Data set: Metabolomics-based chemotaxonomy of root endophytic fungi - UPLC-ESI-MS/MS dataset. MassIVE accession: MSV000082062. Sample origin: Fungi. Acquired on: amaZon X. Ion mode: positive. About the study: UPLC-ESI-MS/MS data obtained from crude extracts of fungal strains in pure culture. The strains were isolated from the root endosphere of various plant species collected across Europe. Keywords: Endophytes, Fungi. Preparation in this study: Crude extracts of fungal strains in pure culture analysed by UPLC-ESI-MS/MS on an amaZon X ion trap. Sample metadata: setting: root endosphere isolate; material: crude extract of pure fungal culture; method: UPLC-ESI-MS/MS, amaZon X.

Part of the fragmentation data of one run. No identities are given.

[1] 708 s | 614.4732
strong, > 10 %	560.4483 561.4459 578.4240 579.3762 596.4083 597.3376

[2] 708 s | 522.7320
strong, > 10 %	504.2225 505.2361 506.2377
weak, ≤ 10 %	199.9872

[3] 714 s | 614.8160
strong, > 10 %	560.4517 561.4141 578.4225 579.3789 596.4169 597.3739
weak, ≤ 10 %	562.4507 580.4395

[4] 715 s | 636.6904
strong, > 10 %	235.1237 320.0409 363.2043 364.3140 396.2499 558.3031 599.2067 618.3293 618.4910 619.3679

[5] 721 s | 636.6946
strong, > 10 %	363.2200 396.2762 508.1978 591.8920 606.3507 617.2573 618.3148 618.9594 619.3638 620.0814

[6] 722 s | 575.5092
strong, > 10 %	513.0090 539.0043 540.0060 556.9918 557.9857
weak, ≤ 10 %	481.0194 514.0615 531.0110 541.0204 558.9611

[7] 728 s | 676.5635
strong, > 10 %	218.0951 336.1048 337.1320 350.1487 449.1579 463.2184 549.2382 550.2360 563.2177 564.2250

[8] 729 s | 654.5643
strong, > 10 %	196.0952 210.0997 214.0732 228.1346 427.1598 441.2826 527.2214 541.1547 542.2563 626.2469

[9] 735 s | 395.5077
strong, > 10 %	251.1380 269.1530 293.1666 307.2155 311.1830 312.2072 325.1921 335.2252 377.2693 378.2571

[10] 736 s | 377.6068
strong, > 10 %	157.0572 159.0728 171.0659 183.0460 197.0932 211.1519 223.0866 251.1817 253.1726 293.1347

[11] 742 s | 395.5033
strong, > 10 %	251.1131 269.1903 293.1702 307.2309 311.1823 325.1764 335.2640 377.2723 378.3329
weak, ≤ 10 %	283.1982

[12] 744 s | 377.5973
strong, > 10 %	157.0952 159.0985 171.0766 172.1303 197.0869 250.0628 251.1245 252.1006 253.1090 293.1496

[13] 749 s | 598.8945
strong, > 10 %	461.1476 544.3973 545.4467 562.4254 563.4310 580.3999 581.3790
weak, ≤ 10 %	462.1802 579.0485 582.3669

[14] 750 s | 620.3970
strong, > 10 %	601.1556 602.1478 603.1402
weak, ≤ 10 %	485.0738 486.1142

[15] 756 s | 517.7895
strong, > 10 %	195.0541 223.0442 317.0822 319.1701 334.1239 335.1217 336.1384
weak, ≤ 10 %	196.1326 333.1459 499.2859

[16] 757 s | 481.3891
strong, > 10 %	283.1250 316.1385 355.1677 356.2268 357.1929 435.3197 462.0997 462.2780 463.3230 465.1756

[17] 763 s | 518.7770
strong, > 10 %	195.0494 301.1997 319.2023 320.2117 335.1539 336.2206 499.2858 501.2097
weak, ≤ 10 %	177.0095 223.0273

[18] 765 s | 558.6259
strong, > 10 %	539.3425 540.3236 541.3427
weak, ≤ 10 %	513.0422

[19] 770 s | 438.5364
strong, > 10 %	147.1170 161.0936 163.1172 175.1130 177.1739 189.1391 203.1965 259.1606 269.1778 421.2988

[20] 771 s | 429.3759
strong, > 10 %	241.1634 285.1962 287.1548 383.2670 384.2692 393.2513 411.2638 412.3163
weak, ≤ 10 %	305.1335 394.2562

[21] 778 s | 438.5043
strong, > 10 %	151.0718 163.1583 175.1117 189.1051 203.1099 259.1705 269.1418 396.1494 397.0772 421.2097

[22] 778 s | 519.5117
strong, > 10 %	195.0599 335.1943 336.1473

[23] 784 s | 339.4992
strong, > 10 %	303.2769 321.2718 322.2878
weak, ≤ 10 %	185.0899 199.1533 213.1354 227.1484 241.1461 255.2047 304.2339

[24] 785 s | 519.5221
strong, > 10 %	195.0365 321.1777 333.2131 334.1595 335.2061 336.2575 501.1142
weak, ≤ 10 %	196.0822 303.1143 483.3851

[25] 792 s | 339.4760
strong, > 10 %	177.1667 198.0162 221.0796 223.2346 224.1319 233.1610 303.2957 320.1731 321.3025 322.1470

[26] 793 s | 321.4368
strong, > 10 %	161.9546 189.9983 290.0637 291.0663 303.2919
weak, ≤ 10 %	272.0925

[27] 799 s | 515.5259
strong, > 10 %	193.1017 333.1948 334.1861
weak, ≤ 10 %	257.2290 395.2923 481.3471

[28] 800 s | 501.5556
strong, > 10 %	223.0970 317.1811 319.1984 320.1411 335.1301 391.2832 482.3502 483.3169
weak, ≤ 10 %	318.1910 485.2743

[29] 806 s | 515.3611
strong, > 10 %	193.0782 333.2030 334.2007 395.3129
weak, ≤ 10 %	194.0597 284.1930 435.2602 481.3013 499.2301 507.1883

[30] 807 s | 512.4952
strong, > 10 %	256.2386 283.2501 284.2953 311.3035 327.1024 422.4932 493.0988 494.3938 494.9205 495.2206

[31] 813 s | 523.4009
strong, > 10 %	279.2084 321.1491 337.2593 365.1821 459.2850 461.2862 463.2258 477.2325 505.3342 506.3282

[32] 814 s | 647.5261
strong, > 10 %	235.0368 291.0538 347.1917 385.1830 386.1867 441.2470 442.2586 591.2992 592.3448 645.3345

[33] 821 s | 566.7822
strong, > 10 %	341.2928 342.3037 387.2238 387.7369 388.1995 388.7072
weak, ≤ 10 %	386.2302 386.7577 389.2397 507.1763

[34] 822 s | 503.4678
strong, > 10 %	319.2227 320.1472 321.1878
weak, ≤ 10 %	429.0979 463.1683 466.2092 485.0786 486.1498

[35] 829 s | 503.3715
strong, > 10 %	319.1877 320.1964 321.2283 322.1714 335.1147 457.1364 459.1932 484.2451 485.3108 501.2713

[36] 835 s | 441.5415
strong, > 10 %	133.1718 163.1062 173.0537 175.0801 189.1395 215.2119 233.1302 235.1812 261.1976 423.2894

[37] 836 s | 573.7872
strong, > 10 %	276.2556 277.1876 280.2410 538.4185 539.0057 539.4901 554.9794 556.4971 556.9509 557.4265

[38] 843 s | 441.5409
strong, > 10 %	215.1234 331.2556 345.2290 346.1438 353.1177 395.2241 405.2888 422.3035 423.3290 424.3820

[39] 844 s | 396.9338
strong, > 10 %	241.0930 251.1236 269.1487 293.1992 307.2147 311.1736 312.1843 325.1702 377.2802 378.2719

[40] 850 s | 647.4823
strong, > 10 %	329.1546 385.1745 441.2442 442.2291 463.2323 527.3934 591.2854 592.2255 629.3130 645.4327

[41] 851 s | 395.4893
strong, > 10 %	281.1477 282.1519 311.1911 377.2682
weak, ≤ 10 %	269.1556 293.1871 307.1448

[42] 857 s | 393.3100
strong, > 10 %	148.9630 223.1279 227.0574 260.8465 267.1418 279.0711 281.0922 307.0979 375.2156 376.2708

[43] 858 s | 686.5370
strong, > 10 %	273.0171 274.0209 275.0732
weak, ≤ 10 %	389.0855 513.3266 516.3459 651.3304 658.4592 664.2798 667.2817

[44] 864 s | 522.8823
strong, > 10 %	270.3257 271.2722 295.1819 298.3074 299.3288
weak, ≤ 10 %	268.3187 296.2431 300.2874 481.8040

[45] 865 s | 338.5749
strong, > 10 %	163.1174 303.2483 304.2402 321.2746 322.2528
weak, ≤ 10 %	123.1033 137.1019 149.1772 177.0515 205.1624

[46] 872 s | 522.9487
strong, > 10 %	270.3178 271.2492 298.3126 393.2681 394.2893 505.3569
weak, ≤ 10 %	267.0470 296.3457 465.3049 506.3823

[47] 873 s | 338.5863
strong, > 10 %	149.0837 177.0710 181.1529 205.1749 209.1749 247.1648 303.2902 319.1431 321.2764 322.2383

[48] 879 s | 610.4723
strong, > 10 %	268.9217 355.0042 355.9905 357.0003
weak, ≤ 10 %	284.9293 593.4199

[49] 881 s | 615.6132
strong, > 10 %	195.0606 321.1599 335.1814 336.1809 358.0174 502.2128 557.3500 558.5039 577.2628 579.2958

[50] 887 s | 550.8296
strong, > 10 %	227.2071 298.3039 299.2722
weak, ≤ 10 %	296.3171 461.4229 504.4196

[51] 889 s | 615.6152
strong, > 10 %	319.1178 335.1938 351.1614 371.1471 372.1824 415.2124 503.3162 571.3561 596.3608 597.3335

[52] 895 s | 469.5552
strong, > 10 %	270.2249 283.0850 299.1506 329.1468 357.0635 393.1991 407.1478 413.0779 414.1916 452.1421

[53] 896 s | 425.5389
strong, > 10 %	187.1020 197.0745 203.0842 212.8044 259.1566 271.0748 327.1364 328.1469 406.3548 407.3498

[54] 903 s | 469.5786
strong, > 10 %	208.9718 283.1332 287.2269 313.0919 339.1939 357.0569 369.0872 413.1212 414.1493 451.2086

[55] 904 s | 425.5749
strong, > 10 %	239.0286 244.2769 314.8384 327.1709 339.2338 365.1600 379.1757 407.0373 407.2846 408.3815

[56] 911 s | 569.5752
strong, > 10 %	255.1270 271.0569 313.1474 314.1982 513.1441
weak, ≤ 10 %	213.1203 371.1499 413.1158 457.1271 514.2024

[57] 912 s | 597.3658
strong, > 10 %	185.0633 255.0611 271.1111 313.1428 314.0988 595.3821
weak, ≤ 10 %	272.1929 319.1663 537.3335 578.4257

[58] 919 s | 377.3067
strong, > 10 %	197.0822 249.0252 251.1182 252.1701 253.1608 283.1873 293.1588 294.1976 297.2232 307.2546

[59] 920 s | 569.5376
strong, > 10 %	313.1378 314.1060 371.1717 413.0782 457.1200 458.1297 469.1648 513.1500 514.2622 535.2601

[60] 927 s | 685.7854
strong, > 10 %	404.4286 405.2276 515.2843 617.6157 637.1158 638.9288 651.4905 667.5222 669.2178 683.3162

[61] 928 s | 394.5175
strong, > 10 %	134.0812 135.0806 211.0494 267.1838 268.1668 269.1295 322.2117 323.1604 335.1859
weak, ≤ 10 %	199.1151

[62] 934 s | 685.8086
strong, > 10 %	193.8971 370.7115 391.3652 405.2620 455.9586 515.1831 619.7098 646.3339 649.1782 654.1793

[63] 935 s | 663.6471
strong, > 10 %	495.2215 496.2280 551.2682 552.2316 607.2662 608.2507
weak, ≤ 10 %	553.2575

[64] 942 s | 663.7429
strong, > 10 %	495.2365 496.2254 551.2509 552.2042 607.2609 608.2707
weak, ≤ 10 %	497.3085 553.3214

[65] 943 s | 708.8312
strong, > 10 %	607.2741 608.2719 663.3433 664.3418
weak, ≤ 10 %	609.3567

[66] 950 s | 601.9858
strong, > 10 %	349.1218 350.1606 459.3348
weak, ≤ 10 %	265.1728 319.3043 460.2434 545.3290 582.3280

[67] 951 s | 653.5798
strong, > 10 %	317.1657 318.1390 371.1769 373.1461 374.2331 634.3629
weak, ≤ 10 %	512.1689 541.2072 636.4591 643.1161

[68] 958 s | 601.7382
strong, > 10 %	349.1220 350.0938 459.2381 545.3412
weak, ≤ 10 %	207.9594 265.1899 460.3300

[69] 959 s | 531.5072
strong, > 10 %	165.0844 195.0871 349.1201 403.1910 476.2008 488.3758 501.2050 512.3152 513.2162 515.1615

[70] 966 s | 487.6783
strong, > 10 %	165.0136 305.0417 315.1213 377.0234 415.2632 433.3311 441.0984 441.2710 470.2697 471.1866

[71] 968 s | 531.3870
strong, > 10 %	319.0752 349.0865 435.2456 475.3665 485.2628 493.3407 494.3236 495.3647
weak, ≤ 10 %	388.2806 436.2668

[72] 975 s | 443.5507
strong, > 10 %	258.9587 261.0067 262.1093 374.3123 397.1967 399.0681 417.0589 424.3017 425.2934 427.2352

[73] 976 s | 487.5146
strong, > 10 %	223.1195 244.0871 305.0800 315.0983 423.9910 441.2375 445.3097 446.4949 455.7725 471.2014

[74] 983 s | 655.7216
strong, > 10 %	319.1736 320.1837 375.1970 376.1777
weak, ≤ 10 %	321.1464

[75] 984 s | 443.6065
strong, > 10 %	261.0984 262.1035 315.1178 318.1111 338.1558 345.0783 402.0429 425.1620 426.2686 428.7934

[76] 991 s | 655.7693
strong, > 10 %	319.1652 320.1222 375.1854 376.1954
weak, ≤ 10 %	337.1777

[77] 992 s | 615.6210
strong, > 10 %	279.2006 321.1650 415.2020 416.3320 557.3087 577.3634 578.3358 579.4586 597.3660 598.4270

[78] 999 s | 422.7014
strong, > 10 %	134.0914 148.0860 195.0917 296.2036 322.1616 336.2606 337.2172 377.1674
weak, ≤ 10 %	350.2133 351.2642

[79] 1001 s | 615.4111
strong, > 10 %	333.1367 407.2553 415.2050 477.1160 483.3050 569.2692 578.3953 579.3730 597.4467 599.3296

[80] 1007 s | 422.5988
strong, > 10 %	134.1328 336.2358 337.2141
weak, ≤ 10 %	148.0854 195.0821 296.1812 322.2876 338.2516 350.2338 351.2739

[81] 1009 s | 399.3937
strong, > 10 %	147.0659 296.3339 299.0633 300.0993 309.1797 341.2075 356.0201 371.9359 381.4380 382.4673

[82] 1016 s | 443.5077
strong, > 10 %	261.0448 274.1277 337.0750 359.1438 397.1853 399.1382 406.2261 421.1389 425.2928 427.2212

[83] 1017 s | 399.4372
strong, > 10 %	147.0528 230.0307 244.0072 296.3389 299.1733 300.0935 311.2918 353.1814 381.1833 383.0798

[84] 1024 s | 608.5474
strong, > 10 %	268.8370 276.9710 284.9287 311.1782 354.9886 461.1468 496.2534 519.2488 529.4242 577.3467

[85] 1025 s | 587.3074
strong, > 10 %	474.2643 475.2935 530.3142 531.2950
weak, ≤ 10 %	335.1213 476.2452 532.2538

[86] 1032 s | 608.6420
strong, > 10 %	268.9285 292.2719 355.0219 381.3218 442.1786 495.0558 551.3337 561.2001 589.4126 607.0834

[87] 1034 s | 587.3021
strong, > 10 %	277.0900 472.4284 474.2421 474.4038 475.3488 530.2938 531.3312
weak, ≤ 10 %	335.0759 392.8655 570.9978

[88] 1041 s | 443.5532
strong, > 10 %	261.0839 315.2096 328.1233 337.0079 374.1399 389.2288 397.2798 399.1919 415.2276 425.2400

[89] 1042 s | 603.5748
strong, > 10 %	241.0842 255.2343 265.2284 269.2435 321.1667 325.0891 437.2187 558.3615 559.2405 572.2151

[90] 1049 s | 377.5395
strong, > 10 %	183.0968 251.1385 253.1493 283.1910 293.1778 294.1608 297.1875 307.2172
weak, ≤ 10 %	213.1562 252.1666

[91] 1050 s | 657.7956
strong, > 10 %	321.1683 322.2113 377.2463 378.2148
weak, ≤ 10 %	319.1398 337.3453 359.1430 469.2405 612.4011 617.5535

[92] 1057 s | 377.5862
strong, > 10 %	159.1036 171.0906 197.1256 223.1165 251.1084 253.1911 283.1655 293.1560 294.1591 307.1841

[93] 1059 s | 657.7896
strong, > 10 %	319.1628 320.1482 321.2134 375.2382
weak, ≤ 10 %	339.2035 376.1982 640.2556

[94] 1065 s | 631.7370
strong, > 10 %	319.1869 320.2003 375.2047 376.2049
weak, ≤ 10 %	313.2376

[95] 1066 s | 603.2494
strong, > 10 %	263.2324 265.2264 304.2722 319.1942 489.2598 529.5625 545.3646 573.4905 580.7106 585.3585

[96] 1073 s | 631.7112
strong, > 10 %	319.1675 320.1696 375.2106 376.2201
weak, ≤ 10 %	583.3350 613.3298 623.3979

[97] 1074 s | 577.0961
strong, > 10 %	235.0470 265.1573 313.2329 319.2290 325.9793 465.5400 501.3479 510.5561 556.9412 575.2598

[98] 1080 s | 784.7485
strong, > 10 %	502.2152 703.1230 721.3370 724.2670 738.9562 742.3063 765.4539 768.0479 775.1202 780.4561

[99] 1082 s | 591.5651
strong, > 10 %	243.2044 261.1175 261.3094 279.1595 313.2473 335.1189 493.3699 573.4075 573.9424 574.4894

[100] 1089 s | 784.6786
strong, > 10 %	452.3033 678.0887 682.3367 684.3457 685.3528 711.7726 723.4419 730.3664 761.2556 764.2706
